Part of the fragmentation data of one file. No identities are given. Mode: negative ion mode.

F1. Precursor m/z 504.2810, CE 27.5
strong (>30%): 61.9883

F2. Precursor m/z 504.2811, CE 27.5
strong (>30%): 61.9883
medium (5-30%): 279.2327
weak (<5%): 280.2356

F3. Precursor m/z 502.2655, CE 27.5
strong (>30%): 61.9883

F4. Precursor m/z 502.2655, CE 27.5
strong (>30%): 61.9883

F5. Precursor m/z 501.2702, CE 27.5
strong (>30%): 59.0137

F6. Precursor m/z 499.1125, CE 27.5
strong (>30%): 96.9600 499.1113
medium (5-30%): 79.9573 95.9523 241.0023
weak (<5%): 225.0070

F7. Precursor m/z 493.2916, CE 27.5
strong (>30%): 61.9882

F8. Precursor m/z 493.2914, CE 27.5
strong (>30%): 61.9883
medium (5-30%): 152.9957 279.2328 78.9590
weak (<5%): 96.9599

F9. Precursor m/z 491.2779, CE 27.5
strong (>30%): 59.0137 266.2210 61.9882 265.2183 350.3784 96.9597 378.8692 179.1591

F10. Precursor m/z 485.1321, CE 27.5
strong (>30%): 96.9600
weak (<5%): 387.1652

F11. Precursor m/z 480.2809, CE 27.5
strong (>30%): 61.9883

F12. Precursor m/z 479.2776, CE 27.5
strong (>30%): 61.9883
medium (5-30%): 281.2468 185.0221 295.2638 78.9587 342.7974 479.2820 63.9925 344.9462 364.9557 90.8761 52.9199 75.9024

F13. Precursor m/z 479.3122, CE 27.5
strong (>30%): 61.9883

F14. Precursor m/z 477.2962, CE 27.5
strong (>30%): 61.9882

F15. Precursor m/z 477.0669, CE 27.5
strong (>30%): 301.0349
medium (5-30%): 151.0035 178.9985 477.0727 85.0280 71.0124 121.0277 107.0122 59.0125
weak (<5%): 255.0298 302.0381 130.0872 129.0191 285.1705 163.0035 191.0555

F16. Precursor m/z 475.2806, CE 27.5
strong (>30%): 61.9883

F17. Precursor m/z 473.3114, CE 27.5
strong (>30%): 279.2326
medium (5-30%): 59.0137 61.9883 280.2360

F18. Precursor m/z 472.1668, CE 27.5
strong (>30%): 61.9883

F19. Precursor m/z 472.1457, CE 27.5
strong (>30%): 61.9883

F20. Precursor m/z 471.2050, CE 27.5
strong (>30%): 471.2043 383.1891
medium (5-30%): 96.9581 384.1925
weak (<5%): 349.2019

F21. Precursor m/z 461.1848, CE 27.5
strong (>30%): 461.1844 96.9600 95.9522
medium (5-30%): 79.9573 150.9706 241.0019 151.9782
weak (<5%): 177.0407 59.0140 222.9928

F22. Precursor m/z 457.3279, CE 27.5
strong (>30%): 61.9883

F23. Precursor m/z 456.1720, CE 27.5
strong (>30%): 61.9883

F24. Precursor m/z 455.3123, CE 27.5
strong (>30%): 61.9883

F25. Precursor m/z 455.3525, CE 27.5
strong (>30%): 455.3524
weak (<5%): 69.4126 407.3304

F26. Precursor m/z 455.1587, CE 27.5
strong (>30%): 455.1588 96.9600
medium (5-30%): 79.9574 241.0022 59.0137 80.9651
weak (<5%): 256.9971 71.0138 138.9707

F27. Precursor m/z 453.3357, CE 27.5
strong (>30%): 453.3369
medium (5-30%): 279.2325
weak (<5%): 407.3311 280.2345 405.3131

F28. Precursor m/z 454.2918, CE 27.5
strong (>30%): 61.9882
weak (<5%): 59.0139

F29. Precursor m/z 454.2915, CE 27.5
strong (>30%): 61.9882

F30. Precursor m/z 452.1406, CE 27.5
strong (>30%): 61.9883
medium (5-30%): 96.9601

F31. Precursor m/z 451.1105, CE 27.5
strong (>30%): 96.9600 96.9694
medium (5-30%): 78.9590

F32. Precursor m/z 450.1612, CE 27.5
strong (>30%): 61.9883
medium (5-30%): 387.1655
weak (<5%): 59.0137

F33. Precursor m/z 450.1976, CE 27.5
strong (>30%): 61.9883

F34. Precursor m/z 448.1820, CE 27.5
strong (>30%): 61.9882
medium (5-30%): 59.0137 388.2050

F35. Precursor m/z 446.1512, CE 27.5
strong (>30%): 61.9883

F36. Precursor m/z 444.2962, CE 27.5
strong (>30%): 61.9883

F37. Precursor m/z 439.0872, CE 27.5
strong (>30%): 96.9696 96.9601 78.9590

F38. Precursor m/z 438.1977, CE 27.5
strong (>30%): 61.9883
medium (5-30%): 375.2017

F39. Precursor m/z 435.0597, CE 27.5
strong (>30%): 96.9600 241.0020
medium (5-30%): 435.0596 138.9705 79.9573
weak (<5%): 134.0371

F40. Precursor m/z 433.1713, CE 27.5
strong (>30%): 433.1698 59.0137
medium (5-30%): 85.0295 129.0194 197.1180 209.0666 71.0138 241.1083 97.0294 57.0344 191.0559 87.0087 141.0193 69.0346 99.0088 72.9931
weak (<5%): 181.0865 137.0971 96.9601 83.0138 115.0401 111.0083 87.0450 113.0250 179.1085 119.0865 101.0242 68.9980

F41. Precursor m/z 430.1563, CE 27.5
strong (>30%): 61.9883
medium (5-30%): 59.0137

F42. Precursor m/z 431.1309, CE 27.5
strong (>30%): 61.9883
medium (5-30%): 149.0607
weak (<5%): 59.0138

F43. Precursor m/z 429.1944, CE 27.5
strong (>30%): 115.9207
medium (5-30%): 116.9286 429.1947 99.9258 172.9546
weak (<5%): 116.9208 100.9336

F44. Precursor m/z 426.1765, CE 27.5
strong (>30%): 149.0607 134.0373
medium (5-30%): 426.1765 133.0295 96.9600
weak (<5%): 59.0138 150.0640 135.0456

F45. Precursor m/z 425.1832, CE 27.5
strong (>30%): 96.9600 96.9695
medium (5-30%): 78.9590 343.0817 75.0087 328.0597 425.1847
weak (<5%): 327.2186

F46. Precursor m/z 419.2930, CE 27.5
strong (>30%): 283.2545 282.2513 96.9598 281.2471

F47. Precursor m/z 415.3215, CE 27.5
strong (>30%): 415.3219
weak (<5%): 59.0137 277.2169

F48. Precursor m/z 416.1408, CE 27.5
strong (>30%): 61.9883

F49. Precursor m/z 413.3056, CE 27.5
strong (>30%): 413.3057
medium (5-30%): 59.0138
weak (<5%): 69.5703 277.2170

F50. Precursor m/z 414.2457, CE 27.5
strong (>30%): 130.0873 414.2455
medium (5-30%): 301.1610

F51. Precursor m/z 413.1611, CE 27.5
strong (>30%): 96.9601

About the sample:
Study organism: Bassia scoparia
MS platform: Q Exactive
Study: Reference metabolome of Bassia scoparia, several tissues, redundant spectra removed
